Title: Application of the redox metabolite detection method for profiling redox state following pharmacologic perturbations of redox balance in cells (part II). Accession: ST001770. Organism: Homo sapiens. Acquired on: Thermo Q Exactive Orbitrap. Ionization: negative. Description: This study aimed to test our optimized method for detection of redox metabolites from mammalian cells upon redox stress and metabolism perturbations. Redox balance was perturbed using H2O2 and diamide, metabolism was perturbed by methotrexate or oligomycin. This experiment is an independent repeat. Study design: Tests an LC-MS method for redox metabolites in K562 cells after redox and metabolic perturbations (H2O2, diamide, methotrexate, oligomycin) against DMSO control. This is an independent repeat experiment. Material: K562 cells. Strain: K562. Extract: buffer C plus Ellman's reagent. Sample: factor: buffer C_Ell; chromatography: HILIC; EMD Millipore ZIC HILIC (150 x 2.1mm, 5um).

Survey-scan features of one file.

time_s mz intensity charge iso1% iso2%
286 395.174 2.3e6 - - -
286 159.985 1.8e6 - - -
288 164.072 4.8e7 1 10 -
288 167.005 2.5e6 - - -
288 229.135 2.2e6 - - -
288 174.099 2.1e6 - - -
288 181.992 2.1e6 - - -
289 494.891 1.8e6 - - -
289 416.948 1.4e6 - - -
290 110.958 3.5e6 - - -
290 812.924 3.2e6 - - -
290 130.051 2.0e6 - - -
290 426.937 1.2e6 - - -
293 335.017 1.5e6 - - -
295 561.992 2.7e6 1 21 -
295 166.018 2.3e6 - - -
297 181.051 6.2e6 1 12 -
301 167.035 2.1e6 - - -
304 229.016 7.2e6 1 5 5
305 269.039 3.6e6 - - -
305 230.008 2.5e6 1 14 -
305 103.040 1.2e6 - - -
307 272.002 2.8e7 1 15 4
307 170.020 1.7e6 - - -
307 126.986 1.4e6 - - -
309 228.013 6.0e7 - - -
310 362.994 8.8e7 1 15 4
310 275.013 7.5e7 1 12 4
310 198.015 1.5e7 1 11 5
310 245.015 7.5e6 1 15 5
310 319.003 1.7e6 1 19 10
312 760.969 3.5e6 1 33 -
314 758.971 1.8e7 - - -
314 217.020 2.0e6 1 14 -
314 94.981 1.6e6 - - -
318 726.997 9.2e6 1 34 13
318 759.974 5.9e6 - - -
320 129.019 1.2e6 - - -
322 130.087 1.4e8 1 7 -
322 137.105 1.5e6 - - -
324 89.024 4.3e8 - - -
324 160.062 1.4e6 - - -
327 553.004 1.2e6 - - -
329 129.019 1.4e6 - - -
333 89.022 4.2e6 - - -
335 89.024 6.0e8 1 0 1
335 90.028 2.0e7 1 2 -
335 187.042 1.3e7 - - -
335 129.019 1.4e6 - - -
337 87.009 1.3e6 - - -
344 130.087 9.1e7 1 7 -
344 89.028 4.0e6 1 9 -
344 186.046 3.0e6 - - -
344 166.055 1.3e6 - - -
346 89.025 4.8e8 1 0 -
346 129.019 2.1e6 - - -
348 137.105 1.1e6 - - -
352 89.022 1.4e6 - - -
354 89.028 1.3e6 - - -
365 89.024 5.8e7 - - -
367 203.083 1.2e7 1 12 -
367 148.044 8.6e6 1 5 4
367 142.999 2.0e6 1 5 -
370 129.039 1.9e6 - - -
372 254.016 7.9e6 1 7 2
374 89.025 1.7e7 - - -
374 236.005 1.7e6 - - -
380 217.083 2.3e6 1 10 -
383 320.063 1.1e7 1 13 2
383 302.052 7.1e6 1 14 2
383 142.999 3.1e6 - - -
383 128.030 2.7e6 - - -
384 279.060 4.0e6 1 11 1
384 651.092 2.8e6 1 37 16
384 386.974 1.9e6 1 21 7
384 373.018 1.7e6 1 20 9
385 128.035 6.9e8 1 6 1
385 364.992 1.7e8 1 16 8
385 153.997 6.6e6 1 7 4
385 257.078 6.0e6 1 9 -
385 173.009 5.4e6 1 5 -
385 321.001 3.6e6 1 16 13
385 752.976 3.5e6 1 41 -
385 730.993 3.1e6 - - -
385 129.032 2.4e6 - - -
385 165.997 2.3e6 - - -
385 150.017 1.5e6 - - -
385 189.004 1.3e6 - - -
385 120.999 1.3e6 - - -
387 274.000 2.3e7 1 13 8
387 230.011 6.7e6 1 10 9
387 123.999 3.2e6 - - -
387 241.021 2.6e6 1 10 5
387 150.002 1.8e6 - - -
387 197.031 1.6e6 1 15 -
387 167.005 1.4e6 - - -
387 128.031 1.3e6 - - -
389 89.025 8.3e6 - - -
391 146.046 1.1e7 1 6 -
391 254.016 6.0e6 1 6 2
391 236.005 1.7e6 1 5 -
398 189.041 3.0e6 1 8 -
398 129.039 1.5e6 - - -
400 124.992 1.1e6 - - -
402 89.024 5.1e6 - - -
402 126.905 2.6e6 - - -
402 243.062 2.3e6 1 10 1
402 320.063 1.8e6 - - -
402 302.052 1.3e6 1 13 2
411 75.009 1.3e6 - - -
415 116.072 2.6e7 1 5 -
420 151.026 5.6e6 1 6 -
428 191.020 1.2e7 1 7 1
428 129.019 1.0e7 1 6 -
428 333.019 2.9e6 1 16 -
428 142.999 1.5e6 - - -
430 242.028 1.2e6 1 14 3
435 114.056 5.2e7 1 6 -
435 121.030 1.7e6 - - -
443 151.061 2.2e6 1 6 -
443 348.964 1.9e6 1 12 13
443 202.049 1.4e6 - - -
444 354.084 1.2e6 1 16 -
445 180.067 3.6e7 1 10 1
445 383.123 3.3e6 1 17 3
445 173.009 3.2e6 - - -
445 89.024 2.8e6 - - -
445 147.030 2.6e6 - - -
445 142.999 1.9e6 1 5 -
447 261.062 2.8e6 1 13 2
448 105.019 7.5e6 1 3 -
448 179.056 1.4e6 1 14 -
458 394.966 3.2e7 1 16 8
458 257.982 5.0e6 1 13 11
458 426.938 3.1e6 - - -
458 306.986 2.4e6 1 11 8
469 142.999 1.1e6 - - -
471 367.106 3.7e6 1 13 3
471 147.030 3.1e6 1 6 1
471 190.036 1.7e6 1 5 -
471 206.031 1.3e6 1 8 -
471 173.093 1.2e6 1 8 -
474 165.020 8.3e6 1 9 -
474 89.025 4.4e6 - - -
474 121.030 3.1e6 1 9 -
474 71.014 1.9e6 1 4 -
474 179.056 1.8e6 1 6 -
474 113.024 1.7e6 1 4 -
474 94.981 1.4e6 - - -
474 226.997 1.2e6 1 6 -
476 315.094 1.1e6 1 11 4
479 327.057 4.8e6 1 12 4
479 323.080 1.5e6 1 11 3
480 287.052 2.4e6 1 14 2
488 335.050 1.6e6 1 11 -
489 167.021 9.8e6 1 5 1
489 355.052 3.1e6 1 11 3
489 331.054 2.6e6 1 10 1
489 359.049 1.3e6 1 12 2
491 353.090 1.5e6 1 13 -
493 163.025 2.8e7 1 6 1
493 103.004 7.0e6 1 3 -
493 307.048 2.0e6 1 9 -
493 245.043 1.9e6 1 5 2
493 485.020 1.6e6 1 18 10
495 135.030 4.2e7 1 4 1
495 181.072 1.4e7 1 7 1
495 279.053 3.1e6 1 7 2
495 325.095 2.1e6 1 13 -
495 219.176 1.3e6 - - -
497 106.996 3.4e6 1 8 5
497 184.961 1.6e6 1 5 10
500 316.991 1.0e8 1 11 9
500 197.987 7.8e7 1 7 4
500 153.997 1.1e7 1 7 5
500 634.991 1.0e7 1 26 19
500 656.973 3.0e6 1 25 18
500 229.959 1.9e6 - - -
500 338.973 1.8e6 - - -
500 320.998 1.5e6 1 8 11
504 89.024 2.9e6 - - -
504 185.969 2.9e6 1 6 -
504 272.944 2.8e6 1 10 2
504 270.946 2.8e6 - - -
506 217.048 3.6e6 - - -
506 189.004 2.0e6 1 6 -
506 112.988 1.7e6 - - -
508 219.046 1.4e6 1 7 -
510 145.014 1.3e8 1 6 1
510 142.999 1.1e7 - - -
510 99.009 7.4e6 - - -
510 115.004 3.9e6 1 6 -
510 98.967 3.1e6 - - -
510 180.991 1.5e6 - - -
512 190.036 4.1e6 1 10 -
512 290.088 1.9e6 1 9 -
512 92.928 1.6e6 - - -
512 326.065 1.3e6 1 19 34
512 275.054 1.1e6 1 9 37
515 215.033 2.0e8 1 7 35
